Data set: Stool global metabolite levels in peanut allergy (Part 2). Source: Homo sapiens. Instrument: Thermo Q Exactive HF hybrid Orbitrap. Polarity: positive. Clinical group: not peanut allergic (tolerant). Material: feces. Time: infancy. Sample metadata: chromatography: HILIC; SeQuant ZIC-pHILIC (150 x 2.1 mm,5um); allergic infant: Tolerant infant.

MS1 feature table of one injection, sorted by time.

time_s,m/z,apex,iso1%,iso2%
844,158.710,2.6e5,-,-
844,277.150,2.2e5,-,-
844,342.141,1.7e5,-,-
844,504.191,1.5e5,-,-
844,145.050,1.5e5,-,-
844,90.092,1.4e5,-,-
846,90.056,4.6e5,-,-
846,168.029,2.7e5,-,-
846,659.254,2.0e5,-,-
847,97.992,1.6e5,-,-
848,148.133,1.9e5,-,-
850,250.155,4.9e5,15,-
850,148.061,4.4e5,-,-
850,104.071,3.1e5,-,-
850,72.081,2.9e5,-,-
850,144.983,2.7e5,-,-
850,166.107,1.7e5,-,-
850,659.751,1.7e5,-,-
850,213.099,1.5e5,-,-
851,284.117,2.8e5,-,-
852,284.115,1.7e5,-,-
852,166.065,1.3e5,-,-
854,159.129,1.7e5,-,-
855,114.092,8.2e5,-,-
855,166.087,2.0e5,-,-
855,828.297,1.8e5,38,-
855,159.169,1.7e5,-,-
855,206.121,1.7e5,-,-
856,100.076,8.5e5,3,-
856,309.167,6.9e5,12,-
856,131.118,5.8e5,-,-
856,148.097,4.7e5,-,-
856,174.124,2.5e5,-,-
856,103.124,2.2e5,-,-
856,862.331,2.1e5,83,-
856,171.150,1.9e5,-,-
856,233.123,1.7e5,-,-
856,666.248,1.3e5,-,-
856,130.087,1.3e5,-,-
857,309.164,6.5e5,13,-
857,233.125,2.8e5,-,-
857,659.247,2.1e5,33,-
857,227.100,1.5e5,-,-
859,104.071,4.4e5,-,-
859,689.212,2.4e5,-,-
859,147.076,1.9e5,-,-
860,123.041,6.9e5,-,-
860,294.065,2.2e5,-,-
862,317.217,4.2e5,10,-
862,226.093,3.7e5,-,-
862,146.980,2.1e5,-,-
862,74.097,1.4e5,-,-
862,214.090,1.3e5,-,-
863,234.108,6.2e5,14,-
863,152.128,5.4e5,-,-
863,317.219,3.7e5,12,-
863,294.062,2.7e5,-,-
863,180.087,1.6e5,-,-
863,166.087,1.4e5,-,-
864,234.109,7.4e5,12,-
864,175.144,1.9e5,-,-
864,276.190,1.6e5,-,-
864,90.092,1.3e5,-,-
866,226.216,6.1e5,18,-
866,195.112,1.3e5,-,-
867,89.108,1.9e5,-,-
867,453.141,1.4e5,-,-
868,368.191,2.5e5,-,-
868,248.138,2.0e5,-,-
868,132.139,1.7e5,-,-
869,204.087,8.8e5,10,-
869,453.137,1.9e5,-,-
869,128.081,1.9e5,-,-
869,276.193,1.8e5,-,-
869,238.037,1.7e5,-,-
869,213.099,1.6e5,-,-
871,118.087,5.4e5,-,-
871,100.076,4.9e5,-,-
871,142.123,3.3e5,-,-
871,213.142,2.5e5,-,-
871,225.350,2.1e5,-,-
871,248.136,2.0e5,-,-
871,163.133,1.8e5,-,-
871,226.965,1.7e5,-,-
871,70.066,1.5e5,-,-
872,268.178,4.6e5,16,-
872,368.194,2.2e5,-,-
872,305.146,2.2e5,-,-
872,238.039,2.1e5,-,-
872,189.123,2.0e5,-,-
872,862.333,1.9e5,28,-
872,97.992,1.6e5,-,-
872,166.086,1.4e5,-,-
873,268.175,5.3e5,-,-
873,305.144,2.0e5,-,-
873,128.133,1.9e5,-,-
873,231.181,1.7e5,-,-
873,81.053,1.7e5,-,-
873,941.364,1.5e5,-,-
873,847.314,1.3e5,-,-
875,146.980,2.6e5,-,-
876,159.113,2.0e5,-,-
876,86.060,1.3e5,-,-
877,135.102,8.2e5,-,-
877,226.094,7.8e5,8,-
877,97.992,2.2e5,-,-
877,231.182,2.1e5,-,-
877,862.829,1.9e5,-,-
877,195.113,1.6e5,-,-
877,125.071,1.6e5,-,-
877,270.144,1.4e5,-,-
878,145.070,6.4e5,-,-
878,269.141,1.4e5,-,-
880,123.041,7.1e5,13,-
880,204.087,4.7e5,-,-
880,175.145,3.4e5,-,-
880,145.066,1.4e5,-,-
881,846.308,3.0e5,-,-
881,84.081,1.9e5,-,-
881,210.133,1.7e5,-,-
882,97.992,2.3e5,-,-
882,77.942,1.4e5,-,-
884,846.311,3.3e5,-,-
884,370.279,2.0e5,-,-
885,135.102,6.8e5,-,-
885,163.133,2.4e5,-,-
886,145.198,8.2e5,-,-
886,72.045,4.6e5,-,-
886,144.751,3.9e5,-,-
886,145.202,3.0e5,-,-
888,87.100,8.2e5,-,-
888,145.195,4.1e5,-,-
888,227.152,1.3e5,-,-
889,761.293,2.6e5,-,-
890,69.070,2.7e5,-,-
892,72.045,5.7e5,-,-
892,107.890,3.4e5,-,-
893,145.549,8.1e5,-,-
893,70.705,1.5e5,-,-
895,128.133,4.8e5,-,-
895,132.103,1.5e5,-,-
896,144.846,4.4e5,-,-
898,145.066,7.4e5,-,-
898,145.171,5.6e5,-,-
898,77.780,1.8e5,-,-
899,145.160,8.5e5,-,-
899,145.109,8.1e5,-,-
899,145.110,7.0e5,-,-
899,135.102,5.4e5,-,-
899,86.371,1.5e5,-,-
900,300.338,5.9e5,-,-
900,144.893,5.1e5,-,-
900,145.375,4.7e5,-,-
900,86.111,2.1e5,-,-
900,84.081,1.5e5,-,-
902,144.590,8.2e5,-,-
902,333.249,4.7e5,-,-
902,121.794,2.2e5,-,-
902,77.948,1.9e5,-,-
902,70.698,1.6e5,-,-
903,145.422,3.7e5,-,-
903,86.083,2.1e5,-,-
903,77.837,2.1e5,-,-
903,138.571,1.6e5,-,-
905,145.518,8.1e5,-,-
905,69.070,6.0e5,-,-
905,96.229,3.9e5,-,-
905,121.790,3.0e5,-,-
905,86.366,2.2e5,-,-
905,77.791,2.1e5,-,-
905,77.813,1.7e5,-,-
906,144.894,4.9e5,-,-
906,86.365,3.2e5,-,-
906,121.788,2.3e5,-,-
906,107.885,2.2e5,-,-
906,77.945,2.0e5,-,-
907,144.590,7.2e5,-,-
907,86.361,2.1e5,-,-
907,77.848,1.9e5,-,-
909,145.095,4.9e5,-,-
909,145.083,4.3e5,-,-
909,290.256,2.3e5,-,-
909,77.944,2.3e5,-,-
909,96.226,2.0e5,-,-
911,72.045,7.3e5,-,-
911,107.882,4.2e5,-,-
911,128.081,3.5e5,-,-
912,73.053,1.9e5,-,-
914,145.681,4.5e5,-,-
914,138.565,2.3e5,-,-
915,123.041,6.9e5,-,-
915,291.266,4.3e5,-,-
915,77.945,3.3e5,-,-
915,107.880,1.6e5,-,-
915,236.184,1.5e5,-,-
916,70.697,1.5e5,-,-
919,188.114,7.6e5,-,-
919,121.790,1.5e5,-,-
920,103.124,6.7e5,-,-
920,145.071,6.4e5,-,-
920,188.617,3.3e5,-,-
922,789.305,8.8e5,48,-
922,144.720,7.7e5,-,-
922,123.041,7.3e5,-,-
922,152.128,3.6e5,-,-
923,204.086,8.1e5,-,-
923,83.061,4.4e5,-,-
925,901.829,2.5e5,-,-
925,69.071,2.4e5,-,-
926,204.087,7.8e5,-,-
926,72.081,7.5e5,-,-
928,76.076,8.3e5,-,-
928,260.198,4.9e5,-,-
928,212.096,4.8e5,-,-
928,175.108,2.5e5,-,-
928,309.164,2.4e5,-,-
930,375.222,5.1e5,-,-
930,214.155,3.9e5,-,-
930,163.133,2.5e5,-,-
931,260.195,4.7e5,-,-
931,212.094,3.8e5,-,-
931,152.129,2.8e5,-,-
934,131.063,6.7e5,-,-
934,175.144,6.4e5,-,-
936,77.941,2.3e5,-,-
936,107.877,2.1e5,-,-
937,96.224,2.7e5,-,-
937,86.362,1.3e5,-,-
939,131.152,3.7e5,-,-
939,130.912,3.2e5,-,-
941,275.245,8.6e5,14,-
941,130.871,2.3e5,-,-
942,161.128,8.3e5,-,-
942,114.136,1.3e5,-,-
944,153.100,8.6e5,-,-
944,97.992,3.3e5,-,-
944,250.166,3.2e5,-,-
944,107.883,3.0e5,-,-
944,96.229,2.6e5,-,-
944,131.366,2.3e5,-,-
944,77.946,1.9e5,-,-
944,81.053,1.3e5,-,-
946,206.653,5.5e5,-,-
946,115.089,3.9e5,-,-
946,70.697,1.4e5,-,-
948,131.096,5.1e5,-,-
948,131.141,5.0e5,-,-
948,131.095,4.7e5,-,-
948,104.088,4.3e5,-,-
948,131.156,3.6e5,-,-
948,131.210,3.2e5,-,-
948,131.160,2.7e5,-,-
949,131.140,6.4e5,-,-
949,131.148,5.2e5,-,-
949,131.587,4.7e5,-,-
949,131.153,3.3e5,-,-
949,184.478,2.3e5,-,-
949,131.025,2.3e5,-,-
949,86.364,1.5e5,-,-
949,107.875,1.4e5,-,-
951,92.071,3.0e5,-,-
951,131.080,2.7e5,-,-
952,175.108,7.7e5,-,-
952,131.075,2.9e5,-,-
952,131.070,1.5e5,-,-
953,104.126,3.3e5,-,-
953,131.211,2.9e5,-,-
953,131.012,2.7e5,-,-
953,131.026,2.6e5,-,-
953,131.162,1.7e5,-,-
953,130.871,1.6e5,-,-
955,130.790,6.4e5,-,-
955,130.763,6.4e5,-,-
955,131.448,5.8e5,-,-
955,250.163,2.4e5,-,-
955,125.038,2.3e5,-,-
957,89.108,4.0e5,-,-
957,107.878,2.1e5,-,-
957,104.089,1.9e5,-,-
957,70.697,1.9e5,-,-
957,86.363,1.6e5,-,-
958,131.178,1.8e5,-,-
960,184.480,1.4e5,-,-
961,133.119,4.1e5,-,-
961,131.448,3.2e5,-,-
961,162.132,1.4e5,-,-
962,116.098,1.8e5,-,-
962,122.006,1.6e5,-,-
963,117.103,2.6e5,-,-
965,226.154,6.0e5,-,-
965,92.071,3.8e5,-,-
965,136.097,2.5e5,-,-
965,162.132,1.7e5,-,-
965,120.972,1.5e5,-,-
965,327.008,1.4e5,-,-
965,130.651,1.3e5,-,-
965,788.793,1.3e5,-,-
966,309.166,6.3e5,-,-
966,143.118,3.9e5,-,-
966,103.123,1.7e5,-,-
966,218.149,1.4e5,-,-
966,171.149,1.4e5,-,-
968,84.081,2.0e5,-,-
968,113.108,2.0e5,-,-
968,236.183,1.5e5,-,-
969,102.092,3.0e5,-,-
969,171.113,2.3e5,-,-
970,145.166,3.8e5,-,-
970,200.139,1.8e5,-,-
972,113.108,2.6e5,-,-
972,153.100,2.4e5,-,-
972,144.102,1.5e5,-,-
972,74.061,1.3e5,-,-
973,331.146,3.3e5,16,-
973,200.140,3.0e5,-,-
973,136.097,2.9e5,-,-
973,219.170,1.9e5,-,-
973,114.114,1.4e5,-,-
973,133.119,1.3e5,-,-
974,309.164,5.9e5,18,-
975,331.149,2.6e5,20,-
975,869.813,1.3e5,99,-
978,131.092,8.1e5,-,-
978,122.072,3.5e5,-,-
979,145.166,4.6e5,9,-
979,145.103,3.1e5,-,-
979,148.061,1.7e5,-,-
979,354.283,1.6e5,-,-
980,266.114,2.9e5,-,-
980,147.077,1.8e5,-,-
980,219.171,1.6e5,10,-
982,144.048,1.6e5,-,-
982,171.149,1.3e5,-,-
983,131.091,7.3e5,-,-
983,166.108,4.7e5,-,-
985,122.072,5.6e5,6,-
985,254.148,2.2e5,13,-
985,213.097,1.5e5,-,-
988,204.154,5.9e5,-,-
988,226.156,5.7e5,-,-
989,254.146,2.8e5,11,-
989,144.048,1.5e5,-,-
989,74.061,1.3e5,-,-
990,145.102,2.9e5,-,-
990,233.168,1.9e5,15,-
992,131.092,2.9e5,-,-
993,122.082,7.8e5,-,-
993,116.587,2.3e5,-,-
993,213.099,1.9e5,-,-
993,148.097,1.6e5,-,-
993,122.007,1.5e5,-,-
994,171.150,1.5e5,-,-
998,122.072,4.2e5,-,-
1000,89.108,1.7e5,-,-
1001,104.071,6.4e5,-,-
1001,90.056,4.9e5,-,-
1001,145.165,2.3e5,-,-
1001,131.145,2.0e5,-,-
1002,90.092,3.5e5,-,-
1002,92.071,1.4e5,-,-
1003,416.212,1.4e5,22,-
1005,100.076,8.4e5,-,-
1005,103.124,3.6e5,-,-
1006,218.150,6.2e5,-,-
1006,213.098,1.8e5,-,-
1007,147.113,8.8e5,-,-
1007,146.981,2.8e5,-,-
1007,122.007,2.0e5,-,-
1012,171.113,3.5e5,-,-
1012,226.155,3.3e5,-,-
1012,97.992,3.2e5,-,-
1012,204.084,1.6e5,-,-
1012,416.216,1.4e5,-,-
1012,137.984,1.4e5,-,-
1015,88.076,3.8e5,-,-
1015,145.165,1.5e5,-,-
1016,152.629,3.7e5,-,-
1018,162.076,4.3e5,-,-
1018,218.150,2.4e5,-,-
1018,145.102,1.8e5,-,-
1020,118.087,6.0e5,-,-
1020,252.146,1.3e5,-,-
1021,144.983,5.0e5,-,-
1023,254.089,4.7e5,-,-
1023,302.245,2.1e5,-,-
1025,230.151,2.1e5,-,-
1025,72.081,1.9e5,-,-
1025,302.242,1.8e5,-,-
1025,125.038,1.3e5,-,-
1026,183.106,3.8e5,11,-
1026,186.944,1.8e5,-,-
1026,214.090,1.7e5,-,-
1027,234.078,2.9e5,-,-
1027,151.592,2.9e5,-,-
1027,138.092,1.5e5,-,-
1028,215.655,1.6e5,-,-
1028,144.102,1.4e5,-,-
1028,146.081,1.4e5,-,-
1030,144.618,4.4e5,-,-
1030,151.659,1.8e5,-,-
